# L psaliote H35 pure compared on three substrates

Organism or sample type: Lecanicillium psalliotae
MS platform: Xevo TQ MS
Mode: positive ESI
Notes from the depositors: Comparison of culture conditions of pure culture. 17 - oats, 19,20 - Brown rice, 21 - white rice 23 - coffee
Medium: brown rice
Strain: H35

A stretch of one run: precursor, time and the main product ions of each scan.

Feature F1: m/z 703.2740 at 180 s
81.0359;47.2
109.0277;79.5
135.0444;61.5
140.0707;57.2
153.0539;62.1
154.0875;26.1
166.0528;43.7
193.0487;31.0
248.0932;73.7
256.0634;25.3
262.1070;26.3
274.1059;56.5
282.0773;27.5
292.1169;31.8
300.0861;53.5
318.0983;42.9
322.1094;23.5
378.0946;25.7
396.1349;34.3
404.1113;22.8
439.1555;52.8
440.1347;29.8
454.1681;28.9
457.1591;100.0
458.1483;56.1
475.1704;55.0
685.2432;29.5
703.2744;55.3

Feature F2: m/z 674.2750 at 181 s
109.0271;22.9
109.0645;19.7
135.0443;30.8
140.0687;21.1
154.0871;37.0
180.0670;22.0
222.0995;100.0
253.1129;17.7
262.1093;42.2
366.1317;63.2
384.1456;18.5
392.1474;23.6
410.1616;27.4
428.1698;51.6
454.1922;20.8
472.1905;19.1
490.2110;20.6
544.1508;17.0
561.1724;34.0
563.1603;23.5
607.1591;17.2
641.2336;18.0
657.1656;21.2
657.1993;40.3
657.2366;20.4
658.1984;24.7
658.2712;17.9
659.1929;15.9

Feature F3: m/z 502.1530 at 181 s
135.0436;100.0
140.0717;54.0
166.0490;60.6
171.1489;43.5
188.0708;47.4
205.0976;40.8
229.1563;46.0
233.1292;36.9
248.0925;51.8
262.1073;39.1
274.1036;66.4
279.1390;27.1
286.1106;28.5
300.1214;30.1
304.1646;47.1
336.1473;33.4
345.1035;42.2
346.1161;33.3
372.1280;32.3
440.1662;27.7
463.1174;62.9
484.1616;73.0
485.1622;27.6
485.1932;44.7
486.1034;30.6
486.1851;53.6
487.1781;27.5
502.1559;42.5

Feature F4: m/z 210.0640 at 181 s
109.1070;5.1
121.0630;5.0
135.0368;7.6
151.0084;12.3
155.0847;4.9
165.0675;6.7
167.0583;6.1
168.0616;13.9
177.0530;9.7
179.0028;71.3
180.0020;4.9
180.0141;5.3
180.0708;5.9
181.0020;6.7
181.0968;8.3
185.0585;8.2
193.0495;58.6
193.9922;5.3
194.0532;9.2
194.0793;32.5
194.1185;12.3
195.0648;19.0
195.0832;19.3
196.0041;18.7
196.0748;5.6
197.0136;100.0
199.0083;4.7
210.0622;40.4

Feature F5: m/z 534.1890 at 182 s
109.0648;48.3
135.0446;81.7
140.0724;47.7
154.0873;55.0
180.0658;48.5
257.0804;43.1
262.1064;68.5
274.1087;64.7
284.1283;38.2
285.0787;51.1
288.1212;78.8
289.1211;40.6
299.0916;61.4
301.1093;39.3
302.1357;41.0
303.0849;38.9
317.1000;49.7
378.1332;94.2
379.1368;40.5
382.1312;52.8
402.0651;48.7
406.1264;47.7
424.1399;58.8
442.1508;93.0
501.1895;72.1
515.1468;100.0
517.2042;73.1
518.1651;43.5

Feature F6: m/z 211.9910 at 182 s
95.0504;6.3
109.0667;7.3
119.0492;17.7
121.0641;8.7
151.0095;16.1
151.0412;15.6
167.0598;7.9
170.0654;8.6
173.0795;10.8
177.0553;16.5
179.0040;100.0
180.0135;10.9
183.0728;6.1
183.0868;6.2
185.0970;6.1
187.1135;11.0
188.1093;8.0
193.0480;54.4
193.0603;24.7
194.0515;25.1
194.0783;28.4
194.0914;6.5
195.0638;50.8
196.0069;14.6
196.0786;7.4
197.0140;92.9
198.0589;11.0
201.0767;13.6

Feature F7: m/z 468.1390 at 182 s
135.0428;17.2
154.0846;18.6
180.0673;18.2
230.0807;10.6
233.0863;17.2
262.1147;11.6
288.1241;14.9
300.0910;14.9
300.1257;10.8
320.0524;13.4
320.1574;12.0
323.0880;9.6
328.1172;10.2
344.0578;10.8
359.1105;12.2
376.0789;85.6
377.0872;17.3
384.1226;9.3
394.0912;100.0
395.0902;21.9
395.1166;9.2
408.1089;9.4
426.1143;35.0
451.0737;13.5
452.1689;17.8
452.2379;15.8
453.1607;22.4
454.1860;12.2

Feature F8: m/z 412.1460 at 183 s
70.0665;43.4
113.0587;35.7
170.0576;82.7
229.1528;100.0
239.1342;31.7
241.0843;35.6
258.0850;33.1
267.1103;31.9
277.0109;29.2
284.1326;33.1
297.1042;43.1
297.1185;45.9
298.0807;35.3
299.0933;58.3
367.0805;30.8
368.1410;40.4
369.0909;34.5
370.1240;28.9
371.1813;50.9
372.1862;32.7
394.1613;84.5
395.0837;34.2
396.1377;79.1
396.1526;32.7
397.1043;35.3
397.1343;42.8
398.1241;61.4
398.2051;98.8

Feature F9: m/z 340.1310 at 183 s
85.0658;10.2
109.0631;10.3
154.0851;20.4
155.0725;12.1
184.0778;10.0
229.0889;9.9
239.1095;21.8
265.0819;10.0
267.0557;11.7
267.1042;14.1
270.1191;13.1
279.0940;11.8
281.0768;12.5
282.1660;12.6
285.1279;16.5
295.0981;13.3
297.1126;18.4
298.0849;9.8
298.1063;9.7
299.0945;21.6
300.1292;11.0
309.0782;26.6
323.0510;13.6
323.0916;100.0
324.0961;23.7
324.1378;10.2
325.0701;12.3
325.1080;56.5

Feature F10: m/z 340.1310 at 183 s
109.0639;17.2
135.0401;14.8
154.0869;35.5
189.0558;12.1
195.0664;11.8
197.0593;11.6
210.0546;19.1
239.1024;12.4
253.0817;14.6
258.0439;11.7
271.0806;11.9
281.0813;13.8
282.1717;18.2
285.1258;12.1
297.0720;11.5
299.0843;18.5
300.0570;12.2
300.0881;15.8
309.0831;14.7
313.1030;18.7
322.1035;12.4
323.0560;22.4
323.0939;100.0
324.1026;14.7
324.1401;18.6
325.1054;56.4
325.1557;13.3
340.1340;40.1

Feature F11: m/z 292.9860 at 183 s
237.0034;100.0
238.0070;10.6
265.0345;7.0

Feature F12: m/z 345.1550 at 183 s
194.0813;37.7
233.0415;31.2
263.9955;17.5
266.0110;24.1
267.1727;14.8
270.1228;17.6
283.1629;14.7
303.1170;17.2
305.0222;14.0
307.0377;22.1
309.1847;21.6
316.1125;39.4
316.1288;34.6
317.1195;17.3
318.1240;14.4
326.1085;31.6
326.1434;21.1
326.1685;25.9
327.0860;18.4
327.1061;17.8
327.1550;13.8
327.1969;100.0
328.0824;17.5
328.1132;31.6
328.1605;13.8
328.1968;21.9
331.0619;15.7
345.1584;18.3

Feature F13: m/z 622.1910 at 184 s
109.0667;3.4
262.0246;2.2
262.1117;2.8
264.0439;3.5
294.0571;4.0
296.0592;2.3
306.0530;2.9
307.0482;2.7
346.0888;2.8
373.0995;3.2
378.0731;4.6
390.0958;2.8
395.0796;5.8
403.1038;3.1
415.1065;3.1
416.0962;2.5
433.1179;8.0
450.1157;3.6
453.1267;3.0
461.1117;3.5
466.1983;2.4
518.1520;2.7
561.2693;7.3
562.1736;2.4
563.1837;3.0
592.1516;3.1
605.1919;5.3
622.1948;100.0

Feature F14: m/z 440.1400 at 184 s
135.0435;56.7
140.0719;52.3
166.0520;41.7
219.0999;40.4
259.0981;44.2
283.0970;42.4
283.1635;48.7
285.1274;56.1
286.1077;41.7
303.1227;34.3
310.0809;34.2
324.1162;36.7
325.1114;68.1
326.1083;35.9
327.1290;37.2
341.0677;40.8
341.1062;100.0
343.1231;41.6
398.2077;54.1
400.1400;46.5
407.1486;45.9
421.1614;50.4
421.1909;45.6
422.1421;34.4
422.1666;54.1
424.1852;66.8
425.0544;50.6
426.1219;86.1

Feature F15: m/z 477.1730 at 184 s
135.0435;23.9
140.0701;18.0
172.0979;12.6
180.0668;13.4
195.0640;11.6
257.1270;12.8
269.1336;13.1
273.1241;30.3
285.1251;18.3
288.1256;12.9
295.1068;20.8
311.1031;13.8
312.1167;9.6
313.1201;34.5
316.1155;11.3
339.0975;46.4
353.1164;15.5
357.1090;25.2
363.1180;28.1
371.1268;15.0
377.1330;100.0
378.1365;28.6
397.1820;12.3
422.1737;9.9
440.1774;13.2
444.1420;10.3
458.1878;44.5
459.2071;11.6

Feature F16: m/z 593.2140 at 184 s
109.0651;20.8
135.0445;37.0
140.0697;22.3
154.0857;61.8
180.0656;46.1
231.0665;21.1
262.1102;25.7
288.1222;46.0
341.0786;19.5
396.1080;21.3
417.0996;19.6
419.1797;27.8
420.1838;61.4
421.1915;19.9
455.1028;25.0
461.1471;22.9
481.0764;40.0
483.0875;19.5
493.1903;25.4
533.2224;100.0
560.1708;20.0
562.2260;19.4
574.2193;29.4
575.1615;19.2
575.2291;28.5
576.1459;43.5
576.2348;19.2
591.2619;58.1

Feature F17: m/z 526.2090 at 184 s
109.0649;4.6
135.0461;4.5
154.0863;4.3
200.1290;37.3
242.1402;24.7
248.0913;4.8
262.1088;4.6
286.1641;8.0
326.1934;4.8
352.1755;14.5
397.1964;6.5
410.1811;6.5
427.2079;8.1
473.2285;5.1
491.2384;25.4
492.2379;9.8
508.2024;4.9
509.2499;100.0
510.2541;25.5
526.2124;12.1

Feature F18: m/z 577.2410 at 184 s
109.0642;44.0
135.0446;57.6
140.0694;45.6
154.0884;63.8
180.0641;26.6
193.0496;36.1
210.0753;27.5
222.1024;82.6
262.1077;100.0
274.1063;95.1
288.1231;57.1
376.1479;29.2
379.0668;26.4
380.0850;27.4
392.0728;32.7
423.0741;36.0
432.1539;31.7
434.1445;53.1
453.0800;28.9
462.1485;31.8
481.0813;59.5
544.1794;27.4
544.2106;27.1
544.2681;29.3
547.2331;56.5
560.1965;57.6
561.2522;39.0
562.2175;65.0

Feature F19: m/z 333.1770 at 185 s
111.0796;30.6
166.0508;27.9
208.0603;46.0
210.0566;98.9
247.0260;26.4
251.0549;25.8
262.1106;26.9
273.1293;41.7
276.1112;60.1
276.1281;32.2
277.0345;51.4
287.0736;48.8
287.1354;30.6
289.1075;27.8
290.1394;28.1
292.0534;28.8
294.0471;34.1
305.0355;45.5
315.0819;27.3
315.1378;29.8
316.0822;31.4
318.0457;100.0
318.1728;61.6

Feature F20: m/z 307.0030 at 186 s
135.0450;48.8
136.0530;6.5
137.0599;7.1
138.0196;16.4
151.0403;7.7
154.0859;30.6
180.0663;19.9
190.0871;9.4
193.0511;35.4
195.0636;27.1
196.0967;7.6
244.1322;17.2
246.1104;20.4
251.0497;7.5
262.1402;6.4
265.0110;7.4
270.1120;18.3
271.1161;9.0
272.1224;7.0
278.0439;6.3
288.1230;88.3
289.1283;34.1
290.1267;11.3
290.1429;21.5
290.9900;7.4
291.1368;8.5
292.1175;100.0
293.1200;7.5

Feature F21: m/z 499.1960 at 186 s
109.0687;43.4
135.0455;100.0
140.0717;63.6
144.0660;55.7
154.0886;47.8
166.0514;73.7
176.0912;76.3
177.0601;43.0
180.0669;52.1
193.0507;52.1
193.0803;63.1
217.0499;70.1
217.0865;53.6
219.1032;52.7
248.0884;55.3
259.0983;46.0
274.1121;66.1
288.1239;41.7
303.0861;46.3
306.1325;46.9
368.1295;50.8
368.1710;61.8
385.0916;62.6
436.1711;48.1
452.1584;60.6
468.1540;50.7
483.0963;44.0
484.1593;76.8

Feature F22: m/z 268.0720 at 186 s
119.0513;11.3
134.0633;7.5
137.0611;13.2
161.0574;10.0
181.1343;22.0
182.1547;9.2
199.1136;7.7
211.1113;7.0
225.0782;7.1
225.1623;10.5
226.0933;7.6
226.1233;6.9
227.0719;7.7
227.1080;19.6
229.1214;31.6
242.1170;25.5
243.1239;8.9
244.1282;18.6
244.1398;9.4
250.1073;100.0
251.0781;8.3
251.1102;23.9
252.0966;7.9
252.1183;19.4
253.0811;16.7
255.0856;10.6
257.1075;10.6
268.0710;25.9

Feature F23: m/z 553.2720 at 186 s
86.0970;16.9
113.0595;38.3
115.0860;9.7
120.0795;19.0
135.0450;22.1
140.0719;16.9
154.0852;9.0
166.0511;13.9
192.1151;12.5
193.0476;8.1
193.0968;17.5
194.0815;12.9
210.1228;13.1
211.1482;12.7
228.1369;11.2
248.0983;8.9
269.1502;10.4
274.1052;19.6
321.1924;8.2
329.1465;8.3
341.1515;8.2
381.2115;100.0
382.2187;18.5
383.2103;8.2
399.2225;55.7
439.2895;20.0
535.1927;9.6
553.2643;22.1

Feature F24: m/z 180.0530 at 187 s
96.9616;4.1
97.9707;5.0
98.9620;13.5
110.0571;4.1
113.0379;4.6
125.0479;9.1
138.0530;4.1
139.0588;5.5
139.9864;6.2
140.0501;100.0
141.0541;15.8
142.0678;5.7
152.0676;4.4
162.0564;4.1
163.0333;4.5
164.0374;11.2
164.0676;7.3
165.0182;5.1
165.0446;7.7
165.0910;6.5
166.0513;53.6
166.0807;5.0

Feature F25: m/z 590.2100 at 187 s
135.0483;23.9
180.0631;34.7
288.1195;30.0
319.1079;23.5
332.1046;55.4
364.1345;38.5
375.1402;100.0
433.1411;24.2
448.1041;23.6
459.1243;67.1
462.1694;23.7
476.1436;25.6
476.1797;38.3
478.1942;35.2
491.1559;38.2
492.2053;33.2
530.1847;24.1
547.2173;38.3
557.2158;29.7
558.1965;75.3
559.2042;38.2
561.2401;34.3
571.2611;29.6
572.1833;24.2
572.2181;27.1
573.2106;53.5
573.2524;34.7
574.1918;27.4

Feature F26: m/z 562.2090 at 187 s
135.0454;12.3
140.0684;7.7
180.0659;13.6
209.0930;11.3
241.0490;22.2
274.1075;11.8
288.1214;7.4
298.1019;10.9
340.1168;12.5
362.0595;7.1
391.1369;12.8
417.1144;7.8
432.1172;7.5
435.0598;7.4
444.1284;17.1
461.1522;100.0
462.1568;27.1
463.0598;12.4
488.0889;7.4
516.1316;11.0
518.2026;7.5
530.1978;56.1
531.2049;15.8
532.1952;9.2
532.2194;8.4
543.1987;14.5
544.1267;8.9
544.1916;12.2

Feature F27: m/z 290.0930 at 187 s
135.0446;31.1
137.0611;27.8
154.0853;100.0
178.0531;15.1
180.0658;40.5
181.0671;16.3
204.0745;18.1
205.0510;39.1
206.0555;21.2
208.0090;19.0
232.0856;19.3
232.0989;37.2
233.1038;21.3
237.0028;43.9
244.1306;17.3
252.0984;16.5
262.1470;18.8
271.0547;16.9
271.1002;67.6
272.0964;31.0
272.1256;92.1
273.0719;16.8
274.1109;41.6
274.1452;41.2
275.1782;15.9
276.1558;28.2

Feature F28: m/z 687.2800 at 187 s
81.0348;30.2
109.0284;58.1
109.0669;42.0
110.0343;23.4
135.0450;28.9
140.0701;65.5
153.0566;70.2
166.0498;64.2
167.0667;31.2
193.0505;26.0
248.0912;87.9
249.0945;26.3
274.1048;100.0
276.1055;25.7
288.1236;39.3
300.0893;52.6
404.1060;34.6
421.1435;33.2
422.1247;30.3
439.1509;34.0
440.1451;33.6
457.1604;28.0
458.1619;41.6
475.1766;22.2
483.1823;28.9
484.1650;33.2
507.1735;22.7
687.2838;35.9

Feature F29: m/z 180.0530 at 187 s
96.9616;7.1
98.9620;7.4
136.1103;7.6
137.0941;6.9
139.9877;4.6
140.0498;100.0
141.0527;13.9
152.0497;5.6
153.0724;7.2
155.0486;4.7
162.0606;4.2
164.0143;7.6
164.0329;6.3
164.0743;4.1
164.1049;6.5
165.0698;4.5
165.0904;15.3
166.0490;64.2
178.0758;4.7

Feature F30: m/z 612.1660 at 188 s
154.0863;9.0
201.0169;4.4
453.0811;4.7
481.0759;12.5
499.0871;100.0
500.0896;25.7
501.0954;6.9
594.1600;9.4
612.1708;8.5

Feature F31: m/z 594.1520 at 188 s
135.0450;14.4
154.0859;100.0
288.1215;18.4
296.0886;23.3
298.1074;21.3
353.0620;15.1
354.1314;15.5
367.0797;14.7
372.1405;20.2
409.0510;26.0
423.0708;26.5
441.0828;24.4
474.1142;16.1
481.0758;87.7
482.0803;26.6
483.0899;49.8
485.1094;22.0
486.1119;31.0
492.1277;15.0
502.1219;39.2
504.1413;19.3
522.1404;18.7
530.1439;14.0
548.1526;16.9
558.1415;31.9
576.1481;38.6
577.1543;18.7
578.1651;16.2

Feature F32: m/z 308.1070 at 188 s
136.0664;7.1
137.0222;11.0
137.0612;10.8
138.0186;23.3
150.0539;11.8
154.0874;30.1
168.1038;9.4
180.0669;15.2
190.0889;8.2
192.0650;17.5
195.0658;80.5
196.0663;11.8
196.0935;10.9
208.0935;14.1
228.0671;7.2
234.1105;7.2
262.1489;14.0
265.1479;11.6
266.0580;7.7
266.1510;7.3
272.1266;27.4
276.1590;9.3
290.1392;100.0
291.1438;24.4
292.1527;39.8

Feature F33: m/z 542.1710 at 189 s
368.1361;100.0
369.1379;18.9
526.2153;4.8

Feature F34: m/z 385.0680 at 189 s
135.0441;26.3
137.0600;29.7
167.0741;40.4
181.0488;23.1
215.0721;22.0
239.0450;24.2
256.0691;23.8
271.0617;100.0
272.0646;32.4
273.0771;27.6
291.1725;33.7
303.1017;24.4
323.1040;23.6
327.0893;36.9
337.1543;29.5
338.1528;23.9
366.1337;37.2
367.0791;61.2
367.1540;24.3
367.1691;77.1
368.0795;21.9
368.1057;29.4
368.1392;32.3
368.1695;45.2
369.1133;35.7
370.0697;27.6
370.1395;26.7
371.0890;21.6

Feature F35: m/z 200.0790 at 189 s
107.0468;15.6
129.0681;18.5
139.0635;14.8
141.0576;12.0
142.0808;20.7
143.0782;14.3
143.0882;16.2
156.0799;14.0
157.0709;16.2
157.0959;25.8
158.0648;25.6
160.0475;12.0
162.0032;13.8
162.0481;18.8
171.0481;14.4
172.0736;24.4
173.0612;17.1
173.0950;18.2
174.0584;35.1
175.0560;14.6
175.0738;31.2
181.0513;22.7
181.0701;100.0
182.0991;28.6
183.0484;24.1
184.0721;30.0
185.0542;14.5
186.0549;19.7

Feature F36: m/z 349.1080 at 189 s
119.0484;13.2
137.0209;12.7
137.0598;57.2
138.0522;17.3
154.0856;68.1
180.0660;48.7
194.0857;13.7
195.0679;62.2
195.9699;14.7
222.0765;27.2
223.0732;12.2
232.0951;14.4
234.0752;16.2
244.1328;65.6
245.1359;24.2
247.1473;13.9
248.1292;18.4
266.0127;47.7
267.0118;17.0
272.1297;100.0
273.1238;19.8
284.0199;13.9
290.1389;86.4
291.1419;14.2
307.0434;21.8
308.1473;33.3
309.0792;12.5
332.1149;17.0

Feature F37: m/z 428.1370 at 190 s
86.0978;42.8
106.0267;50.5
111.0826;30.8
124.0398;100.0
135.0435;84.9
144.0828;34.8
154.0844;47.9
162.0564;57.0
170.0855;45.2
180.0673;48.8
188.0721;33.9
193.0504;50.9
215.0717;33.2
216.1008;50.4
244.1344;41.7
246.1115;65.8
257.0796;34.0
288.1231;86.6
315.0894;74.1
318.0973;51.7
330.1784;73.1
332.0863;34.6
409.1435;32.2
410.1339;36.0
410.1596;61.1
412.1456;51.5
413.1715;86.2
428.1320;53.5

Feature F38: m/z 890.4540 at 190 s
120.0802;44.1
135.0430;26.0
140.0693;67.4
154.0850;31.7
166.0508;34.5
180.0678;44.3
194.1134;100.0
195.1187;25.4
262.1086;47.7
272.0793;28.0
274.1019;25.4
274.1194;25.6
288.1060;24.8
288.1233;37.2
293.1822;31.3
328.1183;26.9
395.0911;25.8
498.1479;23.9
562.1872;34.5
666.1768;23.9
671.2072;30.0
718.2213;23.8
825.2457;30.1
855.2681;26.7
857.2861;27.8
861.3196;29.1
873.3447;27.2
874.2950;32.9

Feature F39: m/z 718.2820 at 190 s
109.0283;58.5
135.0450;47.3
140.0721;32.6
153.0545;34.5
154.0872;30.9
180.0649;19.3
217.0900;17.4
235.0960;26.1
262.1084;100.0
274.1102;30.2
283.0640;21.2
288.1232;49.5
300.0899;26.8
315.1172;16.5
318.0928;15.7
319.0846;21.3
345.0927;16.3
404.1345;18.8
428.1644;27.5
453.1664;16.8
454.1539;24.4
471.1738;17.1
472.1569;23.3
472.1842;27.5
489.1904;19.9
682.2458;18.9
699.2683;45.2
702.2462;19.4

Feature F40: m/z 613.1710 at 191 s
154.0862;4.3
201.0191;5.5
453.0812;6.2
481.0763;18.0
482.0794;5.7
499.0883;100.0
500.0912;32.3
501.0924;7.4
594.1618;4.9

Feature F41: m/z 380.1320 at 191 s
194.0770;44.2
207.0722;19.5
209.0787;83.4
236.0926;25.8
264.0829;61.0
265.0866;100.0
266.0862;15.6
266.1038;39.3
271.0645;22.5
305.1209;15.5
309.0747;17.1
335.0874;15.8
336.1510;16.1
348.1349;63.8
348.1501;54.2
349.1442;22.2
351.0804;33.7
352.1602;23.1
361.1353;36.5
361.1549;28.8
362.1471;46.4
362.1692;25.3
363.1364;22.8
364.0747;20.6
364.1590;18.7
365.0674;19.2

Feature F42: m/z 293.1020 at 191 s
87.0445;35.9
276.1239;100.0
277.1261;17.9

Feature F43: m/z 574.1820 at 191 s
72.0817;6.9
135.0446;7.8
180.0642;16.7
222.0970;11.3
262.1064;7.8
263.1382;10.0
330.0592;7.2
354.1320;8.7
373.1255;7.9
444.1260;13.3
459.1244;8.1
461.1516;100.0
462.1499;17.5
462.1749;7.5
463.0643;7.6
476.1507;10.6
485.1171;9.0
530.1453;7.0
537.1830;9.4
555.1880;27.1
556.1785;16.4
556.2125;9.8
557.2097;7.7
557.2442;7.6
558.1409;11.1
558.2218;14.0
559.2386;12.0
574.1851;75.3

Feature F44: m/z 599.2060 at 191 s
109.0642;51.2
135.0442;55.0
137.0585;30.6
140.0707;70.7
154.0889;40.7
166.0528;32.4
180.0658;37.5
211.1438;32.2
262.1058;36.2
272.0902;49.8
274.1058;30.2
288.1227;100.0
314.1023;92.3
323.0898;55.0
340.1183;30.5
343.0827;55.2
367.0766;36.7
395.0810;41.3
398.1622;47.1
411.0803;30.4
424.1400;40.0
441.0843;80.0
442.1466;61.1
486.0976;57.4
563.1940;45.5
581.1776;41.6
581.2123;36.8
584.1806;34.0

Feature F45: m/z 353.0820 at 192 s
213.0975;21.5
221.0793;67.1
222.0986;86.3
249.0692;52.6
249.0846;22.4
268.1047;27.7
277.1053;100.0
309.0793;39.5
309.1288;65.3
310.1027;28.4
311.0796;26.9
313.1029;25.2
314.1049;34.0
314.1577;41.8
315.0242;23.4
325.0663;44.2
325.0979;28.7
334.1316;29.8
335.0578;34.1
335.1262;21.9
335.1587;25.0
336.0932;25.3
337.0819;21.9
337.1747;34.6
338.0708;25.3
338.1106;34.3
338.1557;26.9

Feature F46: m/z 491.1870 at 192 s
83.0494;9.6
109.0269;14.3
109.0661;19.2
135.0452;14.6
137.0596;16.2
154.0858;52.7
180.0666;22.6
191.0666;18.5
193.0491;10.4
193.0895;20.4
200.1287;9.4
231.0668;10.1
235.0943;23.8
237.1118;16.1
253.1075;27.3
255.1207;15.3
262.1063;100.0
263.1120;25.1
264.1122;9.4
270.1102;9.4
288.1235;15.7
300.1245;12.1
371.1148;11.5
377.1357;14.8
456.2038;10.6
472.1685;9.8
473.1968;20.1
473.2350;10.4

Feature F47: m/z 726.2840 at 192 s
109.0628;66.7
135.0465;71.1
140.0708;76.6
154.0873;37.7
205.0844;39.9
248.0914;53.6
262.1033;43.6
271.0670;36.0
274.1019;100.0
275.1144;45.8
288.1274;61.1
341.0556;51.5
436.1658;36.4
515.1004;43.1
590.1638;83.0
591.1710;45.1
596.1290;35.9
608.1664;40.3
609.1817;44.0
629.2017;45.4
647.2192;36.7
682.2666;39.4
690.1801;42.2
707.2852;59.8
709.2538;45.9
710.1993;38.3
711.2614;64.6
726.2842;36.8

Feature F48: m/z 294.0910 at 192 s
87.0445;41.4
238.0554;8.3
250.1012;4.2
251.0787;5.6
252.0900;8.1
276.1235;100.0
277.1257;22.9
278.1066;5.4

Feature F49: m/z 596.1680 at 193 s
135.0485;20.3
140.0707;19.1
154.0877;24.3
164.0735;17.2
180.0672;17.7
201.0199;17.8
379.0854;18.3
391.0345;25.8
394.0340;38.1
409.0551;100.0
410.0604;38.0
441.0943;16.2
464.0707;38.6
465.0626;21.6
465.0841;25.9
476.1314;20.1
481.0786;23.0
482.0739;47.6
483.0886;62.2
484.0954;27.0
485.1219;15.9
499.0881;16.9
504.1231;22.2
507.1154;32.8
522.1395;60.5
523.1439;29.9
578.1615;18.7
581.1728;19.8

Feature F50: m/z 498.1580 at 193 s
109.0643;25.4
128.1072;60.2
135.0450;68.6
154.0861;50.9
180.0635;40.3
188.1295;100.0
217.0834;17.1
257.1169;16.9
259.0985;17.9
262.1074;25.9
283.0922;17.5
288.1238;39.9
327.1338;20.5
328.1200;19.8
343.0926;16.2
385.0973;15.8
386.1232;21.3
420.1458;18.2
438.1492;23.5
468.1657;32.5
469.2566;17.3
480.1603;36.5
481.0797;73.4
481.1896;22.7
482.0792;18.2
482.1768;42.7
483.1084;15.7
483.1783;19.6

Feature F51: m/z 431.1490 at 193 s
86.0974;35.7
106.0266;23.7
109.0653;68.7
110.0657;21.3
124.0387;43.3
151.0378;21.7
170.0596;77.9
180.0646;36.1
192.1049;26.6
193.0808;53.5
195.0659;37.7
222.0754;24.2
234.1136;45.0
260.0911;22.4
277.0709;30.4
288.1194;29.3
289.1251;53.5
318.1028;100.0
319.1051;20.9
333.0894;21.0
360.1446;23.6
387.0966;20.9
391.0693;19.6
392.0765;24.8
413.1603;33.1
413.1898;26.8
415.2162;20.2
416.1378;23.9
